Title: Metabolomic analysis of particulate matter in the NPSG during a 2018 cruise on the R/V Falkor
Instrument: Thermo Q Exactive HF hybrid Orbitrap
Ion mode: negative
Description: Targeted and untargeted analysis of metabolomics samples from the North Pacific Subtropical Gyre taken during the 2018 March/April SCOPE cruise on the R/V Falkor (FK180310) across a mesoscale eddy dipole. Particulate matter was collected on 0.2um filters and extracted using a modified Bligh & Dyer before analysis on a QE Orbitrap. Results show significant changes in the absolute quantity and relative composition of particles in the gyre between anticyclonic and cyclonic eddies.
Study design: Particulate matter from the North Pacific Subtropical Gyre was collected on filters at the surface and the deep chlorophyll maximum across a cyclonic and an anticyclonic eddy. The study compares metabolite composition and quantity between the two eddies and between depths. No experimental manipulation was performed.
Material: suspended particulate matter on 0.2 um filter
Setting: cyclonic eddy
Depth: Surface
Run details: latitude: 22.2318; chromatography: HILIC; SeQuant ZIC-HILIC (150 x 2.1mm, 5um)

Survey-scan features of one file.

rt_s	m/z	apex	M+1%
178	114.935	8.0e5	-
184	196.910	1.1e6	-
188	60.983	1.1e6	-
190	248.973	4.7e7	2
190	61.987	5.5e6	-
190	116.927	1.3e6	-
190	173.045	8.8e5	-
190	85.998	7.3e5	-
201	115.026	2.2e6	6
202	114.019	1.2e6	-
219	61.001	1.2e6	-
225	83.024	1.9e6	-
225	109.040	1.4e6	-
225	60.967	9.5e5	-
227	60.983	1.2e6	-
228	106.040	6.8e6	5
228	107.035	2.2e6	-
228	132.056	1.3e6	-
228	91.029	8.7e5	-
228	84.950	1.0e6	-
229	136.040	3.0e6	6
231	82.953	3.4e6	-
232	84.950	1.3e6	-
234	61.017	7.2e5	-
240	61.987	1.9e6	-
241	60.983	1.0e6	-
244	179.087	1.4e6	8
246	60.983	1.1e6	-
250	71.013	1.2e6	-
256	60.967	8.1e5	-
257	106.040	4.3e6	6
257	83.024	1.4e6	-
257	107.035	1.4e6	-
257	109.040	9.3e5	-
257	132.056	7.7e5	-
257	61.017	6.9e5	-
262	60.983	1.1e6	-
269	61.987	3.3e6	-
270	61.001	1.2e6	-
270	114.935	6.8e5	-
271	60.983	1.1e6	-
277	60.983	1.1e6	-
277	61.001	7.7e5	-
278	61.987	1.5e7	-
284	106.040	4.0e6	-
284	107.035	1.1e6	-
284	109.040	1.1e6	-
285	126.904	1.1e6	-
286	60.983	1.1e6	-
290	60.983	1.1e6	-
291	94.979	7.8e6	-
296	61.987	6.6e6	-
298	89.023	9.4e5	-
299	61.017	7.3e5	-
301	61.001	1.1e6	-
310	107.035	1.3e6	-
310	132.056	7.2e5	-
311	106.040	4.6e6	-
318	61.001	8.8e5	-
322	83.024	1.8e6	-
322	109.040	1.2e6	-
326	60.983	1.1e6	-
331	61.001	1.2e6	-
339	61.001	9.1e5	-
348	128.034	9.0e5	-
352	106.040	4.9e6	-
352	107.035	1.5e6	-
352	83.024	1.5e6	-
352	109.040	1.1e6	-
352	132.056	7.7e5	-
352	91.029	7.7e5	-
357	124.990	1.5e6	-
360	161.081	7.1e5	10
362	60.983	1.1e6	-
362	61.001	8.6e5	-
364	126.997	1.0e6	-
367	124.990	2.3e6	-
368	126.997	8.3e5	-
371	60.983	1.0e6	-
375	107.035	8.7e5	-
376	61.001	1.2e6	-
378	60.983	1.0e6	-
384	60.983	1.1e6	-
387	106.040	5.0e6	-
387	83.024	1.4e6	-
387	109.040	1.2e6	-
388	61.115	6.9e5	-
394	132.056	9.0e5	-
395	107.035	1.6e6	-
398	61.001	7.4e5	-
400	153.039	1.0e6	-
401	90.970	8.9e5	-
401	60.869	6.8e5	-
404	150.041	2.8e6	6
404	60.983	1.1e6	-
415	107.035	1.5e6	-
418	61.017	1.0e6	-
419	61.996	8.5e5	-
419	60.967	8.2e5	-
422	205.071	1.0e6	10
422	173.045	8.5e5	-
424	60.983	1.1e6	-
426	132.056	1.0e6	-
429	61.002	7.6e5	-
432	107.035	1.4e6	-
437	301.683	1.5e6	-
438	61.995	9.0e6	-
438	303.681	1.8e6	-
438	305.679	1.0e6	-
446	61.001	9.7e5	-
448	78.918	7.1e7	-
448	140.918	6.8e6	-
448	222.765	8.0e5	-
449	142.916	7.0e6	-
450	106.040	6.2e6	6
450	264.737	5.2e6	13
450	107.035	2.1e6	-
450	109.040	1.4e6	-
450	61.001	1.2e6	-
450	132.056	1.1e6	-
450	145.050	9.2e5	-
450	91.029	8.2e5	-
450	252.884	7.5e5	-
452	260.741	1.7e6	-
453	80.916	8.4e7	-
453	266.735	2.2e6	-
453	375.605	2.1e6	-
453	377.603	1.6e6	-
453	392.820	9.1e5	-
453	254.882	9.0e5	-
453	390.822	7.1e5	-
455	262.739	4.8e6	12
456	60.967	7.6e5	-
460	90.970	1.5e6	-
462	106.040	4.1e6	-
462	107.035	1.1e6	-
462	91.029	7.3e5	-
465	60.869	6.8e5	-
465	60.983	1.1e6	-
467	74.993	3.5e6	-
468	61.001	1.1e6	-
470	180.826	1.4e6	-
470	60.983	8.3e5	-
471	184.822	1.3e6	-
473	132.056	8.0e5	-
474	182.824	2.5e6	-
474	107.035	1.1e6	-
478	60.983	8.5e5	-
480	92.959	7.7e5	-
480	61.001	7.1e5	-
485	218.789	2.4e6	16
485	98.966	1.2e6	-
485	110.925	7.3e5	-
487	216.791	9.9e5	14
488	220.786	1.8e6	11
488	60.983	6.8e5	-
489	61.987	1.8e6	-
490	129.892	7.8e5	-
493	174.839	4.0e6	-
493	172.841	2.4e6	14
494	176.836	2.2e6	13
498	92.959	1.1e6	-
501	131.889	1.8e6	-
515	160.841	6.5e6	-
515	162.838	5.9e6	-
515	132.867	1.7e6	-
515	94.924	1.1e6	-
515	134.864	9.7e5	-
516	197.808	1.2e7	-
516	195.810	9.7e6	-
518	131.889	2.4e6	-
520	126.903	7.3e5	-
521	106.040	3.2e6	-
522	131.889	2.3e6	-
525	110.925	3.2e6	-
525	112.922	2.6e6	-
534	92.927	1.6e6	-
535	94.924	1.1e6	-
555	197.973	1.4e6	-
556	162.838	1.5e6	-
556	160.841	1.4e6	-
558	140.975	3.4e6	-
558	87.971	2.7e6	-
558	195.976	2.7e6	-
558	193.979	2.1e6	-
558	89.968	1.8e6	-
558	144.969	1.1e6	-
559	142.972	3.3e6	-
560	61.987	1.5e7	-
561	70.945	7.1e6	-
561	74.939	1.1e6	-
562	72.942	5.5e6	-
563	160.841	1.3e6	-
563	162.838	1.1e6	-
568	144.869	2.3e6	-
569	148.863	7.5e5	-
570	146.866	2.2e6	-
576	130.888	4.7e7	11
576	128.891	4.2e7	13
576	134.883	3.4e6	5
